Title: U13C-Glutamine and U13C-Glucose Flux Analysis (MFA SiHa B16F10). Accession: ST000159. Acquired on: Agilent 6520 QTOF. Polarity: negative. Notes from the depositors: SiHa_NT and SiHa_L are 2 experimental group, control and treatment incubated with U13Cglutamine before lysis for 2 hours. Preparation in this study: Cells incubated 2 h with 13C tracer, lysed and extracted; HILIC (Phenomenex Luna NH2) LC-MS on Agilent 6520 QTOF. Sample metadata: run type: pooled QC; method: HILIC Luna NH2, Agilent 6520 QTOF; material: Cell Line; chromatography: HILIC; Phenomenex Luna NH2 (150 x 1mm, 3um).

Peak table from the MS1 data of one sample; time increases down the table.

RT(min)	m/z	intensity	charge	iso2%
26.23	285.097	1.8e3	-	-
26.23	698.759	1.7e3	-	-
26.23	555.812	1.3e3	-	-
26.23	604.813	1.3e3	-	-
26.23	840.743	1.2e3	-	-
26.23	590.775	1.1e3	-	-
26.26	657.793	3.8e3	-	-
26.26	516.810	2.5e3	-	-
26.26	621.823	1.5e3	-	-
26.26	198.955	1.4e3	-	-
26.26	546.774	1.2e3	-	-
26.26	272.885	1.2e3	-	-
26.28	174.061	1.7e3	-	-
26.28	372.960	1.6e3	-	-
26.28	521.848	1.6e3	-	-
26.28	208.070	1.5e3	-	-
26.28	433.834	1.5e3	-	-
26.30	157.948	1.3e3	-	-
26.30	673.770	1.3e3	-	-
26.30	863.742	1.2e3	-	-
26.31	314.881	3.3e3	-	-
26.31	478.839	2.7e3	-	-
26.33	654.748	1.5e3	-	-
26.33	598.822	1.5e3	-	-
26.33	354.955	1.3e3	-	-
26.33	192.070	1.2e3	-	-
26.33	556.806	1.2e3	-	-
26.35	658.792	2.8e3	-	-
26.35	392.850	2.1e3	1	-
26.36	379.911	1.7e3	-	-
26.36	208.074	1.4e3	-	-
26.38	332.883	2.4e3	-	-
26.40	260.921	2.8e3	-	-
26.40	516.809	2.5e3	-	-
26.40	967.001	1.7e3	-	-
26.40	176.941	1.6e3	-	-
26.40	559.810	1.5e3	-	-
26.40	177.040	1.5e3	-	-
26.40	116.964	1.4e3	-	-
26.40	330.897	1.4e3	-	-
26.41	804.767	1.8e3	1	51
26.41	235.921	1.5e3	-	-
26.43	374.854	2.9e3	-	-
26.43	373.868	2.1e3	-	-
26.43	348.861	2.0e3	-	-
26.43	390.824	1.8e3	-	-
26.43	264.009	1.7e3	-	-
26.43	632.790	1.2e3	-	-
26.46	508.813	1.9e3	-	-
26.46	786.757	1.7e3	-	-
26.46	320.889	1.4e3	-	-
26.46	486.804	1.3e3	-	-
26.48	648.810	1.4e3	-	-
26.50	716.761	2.1e3	-	-
26.50	593.779	2.0e3	-	-
26.50	265.004	1.5e3	-	-
26.50	254.955	1.3e3	-	-
26.50	709.774	1.1e3	-	-
26.50	590.774	1.1e3	-	-
26.51	581.814	1.8e3	-	-
26.53	734.770	3.3e3	-	-
26.55	655.794	3.5e3	-	-
26.55	726.786	1.8e3	-	-
26.55	514.947	1.6e3	-	-
26.55	417.872	1.5e3	-	-
26.55	674.790	1.5e3	-	-
26.55	434.832	1.4e3	-	-
26.56	631.791	1.4e3	-	-
26.56	450.931	1.2e3	-	-
26.58	812.748	1.8e3	1	-
26.58	611.789	1.5e3	-	-
26.58	256.875	1.3e3	-	-
26.60	595.792	3.4e3	-	-
26.60	276.880	3.4e3	-	-
26.60	674.778	1.5e3	-	-
26.60	404.983	1.5e3	-	-
26.61	537.807	3.1e3	-	-
26.61	373.865	2.1e3	-	-
26.61	690.762	1.9e3	-	-
26.61	390.816	1.7e3	-	-
26.61	256.959	1.2e3	-	-
26.61	702.797	1.2e3	-	-
26.63	699.793	1.9e3	-	-
26.63	493.801	1.3e3	-	-
26.65	553.818	4.0e3	-	-
26.65	551.804	2.7e3	-	-
26.65	538.805	1.8e3	-	-
26.66	138.936	3.8e3	-	-
26.66	554.817	3.2e3	-	-
26.66	516.804	2.6e3	-	-
26.66	355.857	1.9e3	-	-
26.66	235.924	1.6e3	-	-
26.66	804.762	1.3e3	-	-
26.66	286.914	1.2e3	-	-
26.68	157.948	1.3e3	-	-
26.68	691.761	1.2e3	-	-
26.70	275.108	1.9e3	-	-
26.70	354.954	1.3e3	-	-
26.71	630.791	2.7e3	-	-
26.71	672.753	2.6e3	1	-
26.71	654.749	1.6e3	-	-
26.71	880.022	1.4e3	-	-
26.73	674.787	1.4e3	-	-
26.75	285.096	1.8e3	-	-
26.75	176.943	1.3e3	-	-
26.75	318.153	1.2e3	-	-
26.76	628.746	2.8e3	-	-
26.76	708.776	2.0e3	-	-
26.76	598.814	1.2e3	-	-
26.78	319.892	1.5e3	-	-
26.78	431.232	1.2e3	-	-
26.80	168.968	1.7e3	-	-
26.80	320.889	1.4e3	-	-
26.80	474.283	1.3e3	-	-
26.81	379.908	1.4e3	-	-
26.81	334.855	1.1e3	-	-
26.83	492.802	3.8e3	-	-
26.83	235.927	1.7e3	-	-
26.83	332.886	1.6e3	-	-
26.83	690.760	1.6e3	-	-
26.85	390.966	2.5e3	-	-
26.86	285.048	3.3e3	-	-
26.86	596.793	3.0e3	1	-
26.90	276.882	3.5e3	-	-
26.90	416.268	2.3e3	-	-
26.90	256.872	1.4e3	-	-
26.90	489.291	1.3e3	-	-
26.90	626.334	1.2e3	-	-
26.91	452.820	1.4e3	-	-
26.91	701.371	1.2e3	-	-
26.93	295.891	3.4e3	-	-
26.93	157.125	1.2e3	-	-
26.95	551.788	2.0e3	-	-
26.95	402.196	1.4e3	-	-
26.96	448.262	1.6e3	-	-
26.96	268.158	1.3e3	-	-
26.96	659.354	1.2e3	-	-
26.96	671.354	1.2e3	-	-
26.98	361.189	1.2e3	-	-
27.00	313.902	1.9e3	-	-
27.00	623.363	1.2e3	-	-
27.00	645.357	1.2e3	-	-
27.01	475.299	2.2e3	-	-
27.01	669.363	1.3e3	-	-
27.01	608.366	1.2e3	-	-
27.01	494.286	1.2e3	-	-
27.03	607.382	2.3e3	-	-
27.03	374.859	1.7e3	-	-
27.03	596.787	1.4e3	-	-
27.03	737.373	1.3e3	-	-
27.05	168.966	1.8e3	-	-
27.05	491.300	1.5e3	-	-
27.05	715.384	1.3e3	-	-
27.05	171.140	1.3e3	-	-
27.06	288.916	1.2e3	-	-
27.08	699.388	2.3e3	1	68
27.08	399.868	1.8e3	-	-
27.08	657.352	1.2e3	-	-
27.08	735.364	1.2e3	-	-
27.08	318.154	1.2e3	-	-
27.08	462.277	1.2e3	-	-
27.08	417.271	1.2e3	-	-
27.10	669.374	1.3e3	-	-
27.10	717.380	1.2e3	-	-
27.10	673.363	1.2e3	-	-
27.10	761.386	1.2e3	-	-
27.11	236.178	2.4e3	-	-
27.11	199.172	2.0e3	-	-
27.11	463.272	1.5e3	-	-
27.11	735.372	1.3e3	-	-
27.11	609.352	1.2e3	-	-
27.11	348.860	1.2e3	-	-
27.13	256.963	1.5e3	-	-
27.13	418.254	1.4e3	-	-
27.13	685.365	1.3e3	-	-
27.13	617.362	1.3e3	-	-
27.13	623.368	1.2e3	-	-
27.15	408.993	3.6e3	1	-
27.15	432.264	2.7e3	-	-
27.15	643.365	2.0e3	-	-
27.15	476.300	1.4e3	-	-
27.15	659.361	1.2e3	-	-
27.15	391.234	1.2e3	-	-
27.16	196.995	1.8e3	-	-
27.16	465.281	1.2e3	-	-
27.18	261.129	1.6e3	-	-
27.18	486.970	1.4e3	-	-
27.20	330.998	3.0e3	-	-
27.20	361.192	1.9e3	-	-
27.20	325.036	1.6e3	-	-
27.21	416.271	3.3e3	-	-
27.21	427.003	3.3e3	1	-
27.21	345.015	2.5e3	-	-
27.21	449.289	2.0e3	-	-
27.21	380.977	1.6e3	-	-
27.21	213.188	1.5e3	-	-
27.21	430.975	1.4e3	-	-
27.21	791.402	1.3e3	-	-
27.21	417.263	1.3e3	-	-
27.23	444.973	1.6e3	-	-
27.23	217.103	1.2e3	-	-
27.23	700.393	1.2e3	-	-
27.23	515.180	1.2e3	-	-
27.23	494.298	1.2e3	-	-
27.23	689.374	1.2e3	-	-
27.23	269.214	1.2e3	-	-
27.23	477.292	1.1e3	-	-
27.25	519.328	1.7e3	-	-
27.25	448.267	1.7e3	-	-
27.25	418.249	1.3e3	-	-
27.26	295.160	2.6e3	-	-
27.26	313.989	1.4e3	-	-
27.26	406.240	1.3e3	-	-
27.26	243.199	1.2e3	-	-
27.28	473.289	1.9e3	-	-
27.28	494.966	1.8e3	-	-
27.28	261.128	1.7e3	-	-
27.28	430.972	1.4e3	-	-
27.30	461.291	2.2e3	-	-
27.30	439.114	2.1e3	1	-
27.30	643.365	1.7e3	1	-
27.31	297.155	2.1e3	-	-
27.31	609.347	1.2e3	-	-
27.31	581.359	1.2e3	-	-
27.31	256.239	1.2e3	-	-
27.33	227.204	3.4e3	-	-
27.33	459.307	2.2e3	-	-
27.33	439.117	2.1e3	1	-
27.33	275.109	1.9e3	-	-
27.33	517.092	1.5e3	-	-
27.35	514.675	2.5e3	-	-
27.35	314.883	1.3e3	-	-
27.35	501.667	1.3e3	-	-
27.35	176.934	1.1e3	-	-
27.36	463.275	1.6e3	-	-
27.36	404.234	1.6e3	-	-
27.36	489.300	1.5e3	-	-
27.38	281.253	1.6e3	-	-
27.38	235.114	1.4e3	-	-
27.40	174.060	3.4e3	-	-
27.40	304.171	1.7e3	-	-
27.40	209.071	1.3e3	-	-
27.41	177.041	2.1e3	-	-
27.41	447.275	2.0e3	-	-
27.41	313.993	1.3e3	-	-
27.43	417.265	1.2e3	-	-
27.45	475.304	2.7e3	-	-
27.46	433.290	2.3e3	-	-
27.46	489.293	1.2e3	-	-
27.46	320.164	1.1e3	-	-
27.48	265.007	1.6e3	-	-
27.48	705.993	1.4e3	-	-
27.48	256.963	1.2e3	-	-
27.50	537.808	1.4e3	-	-
27.50	418.247	1.1e3	-	-
27.51	374.855	1.5e3	-	-
27.51	291.099	1.2e3	-	-
27.53	295.891	2.0e3	-	-
27.53	334.148	1.5e3	-	-
27.53	314.890	1.2e3	-	-
27.55	284.270	2.4e3	-	-
27.55	377.187	1.1e3	-	-
27.58	235.182	2.0e3	-	-
27.58	196.997	1.9e3	-	-
27.58	967.000	1.6e3	-	-
27.60	210.924	2.7e3	-	-
27.61	347.093	1.2e3	-	-
27.61	263.104	1.2e3	-	-
27.61	476.293	1.1e3	-	-
27.65	272.882	1.2e3	-	-
27.66	519.110	1.6e3	-	-
27.66	235.110	1.5e3	-	-
27.66	277.121	1.4e3	-	-
27.66	379.249	1.2e3	-	-
27.68	291.101	1.6e3	-	-
27.68	554.821	1.5e3	-	-
27.70	288.912	2.1e3	-	-
27.70	409.230	1.8e3	-	-
27.70	468.151	1.2e3	-	-
27.71	361.191	1.9e3	-	-
27.73	330.994	2.9e3	-	-
27.73	603.069	2.3e3	1	39
27.73	202.056	1.2e3	-	-
27.75	361.192	1.7e3	-	-
27.75	431.234	1.2e3	-	-
27.75	427.139	1.2e3	-	-
27.76	647.076	1.7e3	1	40
27.76	580.818	1.4e3	-	-
27.76	595.791	1.3e3	-	-
27.76	330.906	1.1e3	-	-
27.78	545.101	3.0e3	1	-
27.78	256.961	1.3e3	-	-
27.78	451.162	1.2e3	-	-
27.80	408.159	3.9e3	-	-
27.80	210.925	3.1e3	-	-
27.80	311.115	2.2e3	-	-
27.80	569.098	1.7e3	1	-
27.80	587.110	1.3e3	-	-
27.80	191.022	1.2e3	-	-
27.80	478.838	1.2e3	-	-
27.81	539.148	1.2e3	-	-
27.83	959.017	1.2e3	-	-
27.83	601.228	1.2e3	-	-
27.85	272.885	1.8e3	-	-
27.86	340.897	1.2e3	-	-
27.88	291.103	1.5e3	-	-
27.88	314.883	1.2e3	-	-
27.90	138.938	2.0e3	-	-
27.91	319.889	1.5e3	-	-
27.91	295.157	1.3e3	-	-
27.91	958.519	1.2e3	1	-
27.93	317.894	1.6e3	-	-
27.93	175.957	1.2e3	-	-
27.95	596.806	1.3e3	-	-
27.96	267.149	1.4e3	-	-
27.96	157.125	1.4e3	-	-
27.98	196.995	1.8e3	-	-
27.98	501.842	1.6e3	-	-
28.00	415.876	3.2e3	-	-
28.01	285.048	3.9e3	1	-
28.01	656.793	1.9e3	-	-
28.01	272.105	1.2e3	-	-
28.03	194.937	3.9e3	-	-
28.03	270.936	1.6e3	-	-
28.03	788.543	1.4e3	-	-
28.05	639.784	1.3e3	-	-
28.05	325.030	1.2e3	-	-
28.06	379.911	1.2e3	-	-
28.08	436.970	3.7e3	-	-
28.08	461.289	1.5e3	-	-
28.08	439.114	1.4e3	-	-
28.08	295.892	1.4e3	-	-
28.08	277.121	1.3e3	-	-
28.10	205.161	2.0e3	-	-
28.11	515.153	1.2e3	-	-
28.13	176.897	1.2e3	-	-
28.15	539.144	1.3e3	-	-
28.15	350.916	1.3e3	-	-
28.16	210.926	3.6e3	-	-
28.16	192.071	2.6e3	-	-
28.16	441.873	2.6e3	-	-
28.16	233.043	1.5e3	-	-
28.16	364.892	1.4e3	-	-
28.18	264.009	3.1e3	-	-
28.18	416.875	2.8e3	-	-
28.18	275.882	1.9e3	-	-
28.18	380.971	1.5e3	-	-
28.18	235.113	1.3e3	-	-
28.18	478.840	1.2e3	-	-
28.18	175.165	1.2e3	-	-
28.20	577.820	2.4e3	-	-
28.20	261.131	1.2e3	-	-
28.21	390.965	1.9e3	-	-
28.21	291.099	1.5e3	-	-
28.21	596.812	1.4e3	-	-
28.21	425.366	1.3e3	-	-
28.23	195.035	3.2e3	-	-
28.23	469.230	1.6e3	-	-
28.23	481.177	1.5e3	-	-
28.23	447.269	1.4e3	-	-
28.23	377.188	1.2e3	-	-
28.25	297.030	1.3e3	-	-
28.26	842.589	1.5e3	-	-
28.28	295.160	1.4e3	-	-
28.30	816.575	2.2e3	-	-
28.31	579.816	2.4e3	-	-
28.31	293.173	1.3e3	-	-
28.33	500.840	4.0e3	1	-
28.33	265.005	2.1e3	-	-
28.33	291.103	1.5e3	-	-
28.33	360.940	1.1e3	-	-
28.35	195.911	1.3e3	-	-
28.36	400.862	1.3e3	-	-
28.36	425.362	1.2e3	-	-
28.38	517.853	3.2e3	-	-
28.38	404.230	1.3e3	-	-
28.38	340.897	1.2e3	-	-
28.38	583.328	1.2e3	-	-
28.40	585.342	3.0e3	1	22
28.40	379.909	1.6e3	-	-
28.40	489.296	1.3e3	-	-
28.41	444.969	1.5e3	-	-
28.41	448.261	1.3e3	-	-
28.43	519.850	2.9e3	-	-
28.45	635.211	2.7e3	-	-
28.45	502.838	1.2e3	-	-
28.46	520.849	2.0e3	-	-
28.46	254.907	1.4e3	-	-
28.48	469.232	1.9e3	-	-
28.51	475.298	1.2e3	-	-
28.53	176.926	1.2e3	-	-
28.55	494.948	2.0e3	-	-
28.55	357.997	1.7e3	-	-
28.55	233.046	1.7e3	-	-
28.55	411.245	1.4e3	-	-
28.58	439.877	3.3e3	-	-
28.58	247.046	2.1e3	-	-
28.58	291.101	1.6e3	-	-
28.58	447.264	1.2e3	-	-
28.58	374.854	1.1e3	-	-
